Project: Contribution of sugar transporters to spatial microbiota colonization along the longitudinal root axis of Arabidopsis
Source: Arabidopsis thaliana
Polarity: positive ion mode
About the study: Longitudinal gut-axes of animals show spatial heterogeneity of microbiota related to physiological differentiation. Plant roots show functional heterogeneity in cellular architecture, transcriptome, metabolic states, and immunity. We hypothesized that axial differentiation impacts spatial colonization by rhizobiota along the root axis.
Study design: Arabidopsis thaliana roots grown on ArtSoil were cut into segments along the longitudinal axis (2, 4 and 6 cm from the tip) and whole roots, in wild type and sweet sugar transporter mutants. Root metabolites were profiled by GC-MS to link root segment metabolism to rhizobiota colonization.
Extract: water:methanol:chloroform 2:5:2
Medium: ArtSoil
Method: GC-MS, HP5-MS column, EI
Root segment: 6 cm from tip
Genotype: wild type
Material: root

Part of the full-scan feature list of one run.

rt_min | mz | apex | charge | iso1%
13.76 | 268.994 | 4.9e3 | - | -
13.76 | 399.011 | 3.7e3 | 1 | 32
13.76 | 279.072 | 3.5e3 | - | -
13.76 | 327.971 | 3.3e3 | - | -
13.76 | 145.085 | 2.8e3 | - | -
13.77 | 475.003 | 2.1e4 | 1 | 45
13.77 | 324.987 | 1.8e4 | 1 | 33
13.77 | 295.102 | 1.3e4 | 1 | 29
13.77 | 208.033 | 7.6e3 | - | -
13.77 | 415.040 | 7.2e3 | 1 | 44
13.77 | 489.054 | 6.3e3 | 1 | 50
13.77 | 413.056 | 6.3e3 | 1 | 42
13.77 | 384.956 | 6.3e3 | 1 | 42
13.77 | 209.028 | 5.9e3 | - | -
13.77 | 339.035 | 4.6e3 | 1 | 36
13.77 | 191.016 | 3.6e3 | - | -
13.77 | 359.056 | 3.4e3 | - | -
13.77 | 250.981 | 2.8e3 | - | -
13.77 | 345.014 | 2.7e3 | - | -
13.77 | 382.974 | 2.7e3 | - | -
13.77 | 651.143 | 3.0e3 | - | -
13.77 | 219.081 | 3.1e3 | - | -
13.80 | 299.071 | 3.6e3 | - | -
13.80 | 78.025 | 5.7e3 | - | -
13.85 | 191.091 | 1.7e4 | 1 | 18
13.85 | 218.090 | 6.1e3 | - | -
13.87 | 292.132 | 5.2e3 | - | -
13.87 | 117.070 | 4.7e3 | - | -
13.88 | 127.025 | 3.6e3 | - | -
13.88 | 244.095 | 3.1e3 | - | -
13.88 | 115.056 | 5.9e3 | - | -
13.88 | 189.076 | 5.4e3 | - | -
13.88 | 134.037 | 5.1e3 | - | -
13.88 | 157.061 | 4.5e3 | - | -
13.88 | 190.081 | 3.0e3 | - | -
13.88 | 97.047 | 3.0e3 | - | -
13.88 | 285.059 | 2.3e4 | 1 | 22
13.88 | 133.045 | 2.1e4 | - | -
13.88 | 67.018 | 2.1e4 | 1 | 9
13.88 | 303.124 | 1.8e4 | 1 | 27
13.88 | 231.087 | 1.8e4 | - | -
13.88 | 143.051 | 1.7e4 | 1 | 14
13.88 | 229.106 | 1.4e4 | 1 | 26
13.88 | 301.090 | 1.3e4 | 1 | 27
13.88 | 185.057 | 1.2e4 | 1 | 16
13.88 | 213.029 | 1.1e4 | - | -
13.88 | 319.151 | 1.0e4 | 1 | 33
13.88 | 207.033 | 9.2e3 | 1 | 24
13.88 | 437.166 | 9.0e3 | 1 | 34
13.88 | 150.050 | 8.5e3 | - | -
13.88 | 163.095 | 7.9e3 | 1 | 18
13.88 | 215.063 | 7.5e3 | - | -
13.88 | 99.027 | 6.7e3 | - | -
13.88 | 117.032 | 6.4e3 | 1 | 15
13.88 | 151.039 | 6.4e3 | - | -
13.88 | 232.091 | 6.4e3 | - | -
13.88 | 331.115 | 5.6e3 | 1 | 32
13.88 | 421.169 | 4.9e3 | 1 | 40
13.88 | 287.047 | 4.9e3 | - | -
13.88 | 111.009 | 4.7e3 | - | -
13.88 | 61.011 | 4.4e3 | - | -
13.88 | 139.002 | 4.0e3 | - | -
13.88 | 171.013 | 4.0e3 | - | -
13.88 | 169.036 | 3.8e3 | - | -
13.88 | 201.057 | 3.7e3 | - | -
13.88 | 205.052 | 3.4e3 | - | -
13.88 | 275.236 | 3.1e3 | - | -
13.88 | 233.087 | 3.0e3 | 1 | 26
13.88 | 191.003 | 2.8e3 | - | -
13.88 | 173.046 | 2.7e3 | - | -
13.89 | 72.039 | 9.5e3 | - | -
13.89 | 245.100 | 8.0e3 | 1 | 27
13.89 | 141.037 | 5.5e3 | - | -
13.89 | 130.069 | 5.8e3 | - | -
13.89 | 237.098 | 2.9e3 | - | -
13.89 | 156.076 | 2.7e3 | - | -
13.90 | 105.033 | 5.7e3 | - | -
13.90 | 100.074 | 6.7e3 | - | -
13.90 | 266.099 | 2.7e3 | - | -
13.94 | 218.086 | 5.2e3 | - | -
13.94 | 110.021 | 2.7e3 | - | -
13.96 | 117.037 | 1.9e4 | 1 | 10
13.96 | 285.223 | 1.2e4 | 1 | 23
13.96 | 129.038 | 7.8e3 | - | -
13.96 | 258.223 | 6.2e3 | 1 | 22
13.96 | 160.113 | 2.7e3 | - | -
13.96 | 174.112 | 6.2e3 | - | -
13.96 | 204.097 | 5.5e3 | - | -
13.97 | 191.090 | 7.1e3 | 1 | 22
13.98 | 218.102 | 9.5e3 | - | -
13.98 | 118.075 | 4.7e3 | - | -
13.99 | 133.014 | 3.6e3 | - | -
13.99 | 333.134 | 2.2e4 | 1 | 30
13.99 | 292.132 | 2.0e4 | 1 | 31
13.99 | 117.071 | 1.6e4 | - | -
13.99 | 189.076 | 4.4e3 | - | -
13.99 | 231.116 | 3.7e3 | - | -
13.99 | 277.144 | 3.2e3 | - | -
13.99 | 423.183 | 2.9e3 | 1 | 38
13.99 | 345.134 | 2.8e3 | - | -
13.99 | 305.138 | 8.1e3 | 1 | 30
14.03 | 205.105 | 3.0e3 | - | -
14.04 | 143.052 | 5.0e3 | - | -
14.04 | 205.101 | 3.0e3 | - | -
14.06 | 133.037 | 2.7e3 | - | -
14.07 | 316.099 | 2.1e4 | 1 | 26
14.07 | 173.062 | 1.0e4 | - | -
14.07 | 89.041 | 8.2e3 | 1 | 12
14.07 | 172.095 | 5.6e3 | - | -
14.07 | 117.068 | 3.2e3 | - | -
14.07 | 101.040 | 2.9e3 | - | -
14.07 | 129.067 | 2.8e3 | - | -
14.07 | 66.021 | 4.7e3 | - | -
14.08 | 174.107 | 3.3e3 | - | -
14.13 | 379.171 | 1.0e4 | 1 | 31
14.14 | 146.073 | 8.2e3 | - | -
14.15 | 159.046 | 6.5e3 | - | -
14.15 | 134.043 | 3.7e3 | - | -
14.15 | 131.035 | 1.8e4 | - | -
14.15 | 176.038 | 8.8e3 | - | -
14.15 | 100.022 | 5.0e3 | - | -
14.15 | 244.111 | 4.4e3 | - | -
14.15 | 258.084 | 4.4e3 | - | -
14.15 | 85.042 | 3.2e3 | - | -
14.15 | 151.040 | 2.7e3 | - | -
14.15 | 102.038 | 2.7e3 | - | -
14.15 | 190.075 | 2.7e3 | - | -
14.15 | 158.046 | 1.8e4 | - | -
14.15 | 117.036 | 1.7e4 | - | -
14.15 | 133.013 | 1.5e4 | - | -
14.15 | 133.051 | 1.3e4 | - | -
14.15 | 101.040 | 1.0e4 | - | -
14.15 | 113.041 | 9.0e3 | - | -
14.15 | 232.085 | 8.0e3 | - | -
14.15 | 172.093 | 5.8e3 | - | -
14.15 | 163.061 | 5.7e3 | - | -
14.15 | 61.011 | 5.2e3 | - | -
14.15 | 72.039 | 5.0e3 | - | -
14.15 | 156.059 | 4.9e3 | - | -
14.15 | 230.091 | 4.7e3 | - | -
14.15 | 332.098 | 4.4e3 | - | -
14.15 | 406.149 | 4.3e3 | 1 | 29
14.15 | 99.026 | 4.2e3 | - | -
14.15 | 214.090 | 4.1e3 | - | -
14.15 | 150.051 | 3.9e3 | - | -
14.15 | 245.236 | 3.9e3 | - | -
14.15 | 422.144 | 3.9e3 | 1 | 34
14.15 | 127.022 | 3.7e3 | - | -
14.15 | 132.042 | 3.4e3 | - | -
14.15 | 233.086 | 3.4e3 | - | -
14.15 | 188.090 | 3.1e3 | - | -
14.15 | 234.094 | 3.0e3 | - | -
14.15 | 184.043 | 2.9e3 | - | -
14.15 | 229.095 | 2.9e3 | - | -
14.15 | 256.081 | 2.9e3 | - | -
14.15 | 91.051 | 2.8e3 | - | -
14.16 | 246.103 | 2.2e4 | - | -
14.16 | 143.051 | 1.5e4 | - | -
14.16 | 189.075 | 1.0e4 | - | -
14.16 | 103.055 | 9.0e3 | - | -
14.16 | 288.106 | 6.0e3 | 1 | 32
14.16 | 230.088 | 4.5e3 | - | -
14.16 | 272.110 | 4.2e3 | - | -
14.16 | 319.112 | 3.8e3 | - | -
14.16 | 145.065 | 3.7e3 | - | -
14.16 | 190.079 | 3.1e3 | - | -
14.16 | 83.017 | 2.9e3 | - | -
14.16 | 290.119 | 1.5e4 | 1 | 30
14.16 | 264.105 | 7.1e3 | - | -
14.16 | 378.153 | 3.3e3 | - | -
14.16 | 361.163 | 3.2e3 | - | -
14.22 | 204.094 | 1.1e4 | - | -
14.22 | 219.093 | 9.0e3 | - | -
14.22 | 317.135 | 6.9e3 | - | -
14.22 | 205.101 | 6.3e3 | - | -
14.23 | 257.098 | 1.6e4 | 1 | 26
14.23 | 83.012 | 1.3e4 | - | -
14.23 | 292.128 | 8.9e3 | - | -
14.23 | 133.046 | 8.6e3 | - | -
14.23 | 345.130 | 7.7e3 | 1 | 30
14.23 | 133.012 | 7.1e3 | - | -
14.23 | 163.093 | 7.1e3 | 1 | 18
14.23 | 203.088 | 4.2e3 | - | -
14.23 | 525.228 | 4.0e3 | 1 | 45
14.23 | 333.162 | 3.8e3 | - | -
14.23 | 293.126 | 3.1e3 | - | -
14.23 | 246.236 | 2.7e3 | - | -
14.23 | 335.146 | 2.1e4 | 1 | 31
14.23 | 243.118 | 1.7e4 | 1 | 28
14.23 | 271.112 | 9.6e3 | 1 | 30
14.23 | 347.144 | 8.6e3 | 1 | 32
14.23 | 231.117 | 7.9e3 | - | -
14.23 | 435.180 | 5.7e3 | 1 | 46
14.23 | 220.092 | 4.0e3 | - | -
14.23 | 319.125 | 3.9e3 | 1 | 34
14.23 | 227.123 | 3.7e3 | - | -
14.23 | 291.121 | 3.0e3 | - | -
14.23 | 171.081 | 2.7e3 | - | -
14.27 | 295.096 | 9.0e3 | 1 | 31
14.27 | 231.110 | 2.8e3 | - | -
